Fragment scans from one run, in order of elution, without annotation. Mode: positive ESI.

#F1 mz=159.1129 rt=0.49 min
No.	m/z	интенсивность %
1	88.9689	18
2	90.9482	19
3	105.9351	4
4	107.9507	22
5	112.9669	5
6	125.9611	15
7	128.9508	100
8	135.9454	52
9	146.9613	40
10	153.9559	18

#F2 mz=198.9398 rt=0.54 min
No.	m/z	интенсивность %
1	84.9603	100
2	100.0249	7
3	102.9707	25
4	120.9811	14
5	128.0194	36
6	130.0167	17
7	180.9821	8
8	186.9844	16
9	188.9557	10
10	193.9855	13

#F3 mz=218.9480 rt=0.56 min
No.	m/z	интенсивность %
1	84.9602	5
2	134.9989	19
3	153.0092	5
4	162.9936	14
5	172.9428	6
6	172.9779	12
7	182.9617	5
8	190.9533	4
9	190.9886	73
10	200.9728	100

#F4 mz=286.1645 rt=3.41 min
No.	m/z	интенсивность %
1	97.0651	60
2	159.0810	62
3	177.0910	77
4	187.0756	56
5	205.0857	73
6	212.0982	100
7	223.0969	89
8	251.0917	87
9	268.1223	88
10	269.1019	67

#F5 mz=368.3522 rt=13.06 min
No.	m/z	интенсивность %
1	80.9484	2
2	82.9454	3
3	90.9772	100
4	118.0866	42
5	220.9343	29
6	280.9052	3
7	297.2494	2
8	303.9207	4
9	317.8737	4
10	368.3529	81

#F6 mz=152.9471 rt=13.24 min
No.	m/z	интенсивность %
1	88.9529	20
2	89.0025	59
3	98.0077	32
4	100.0145	19
5	111.9687	100
6	112.0182	12
7	117.9599	31
8	129.9790	33
9	130.0165	22
10	135.9702	13

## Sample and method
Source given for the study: environmental samples
Acquired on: Q Exactive
Sample: method: positive mode
Project: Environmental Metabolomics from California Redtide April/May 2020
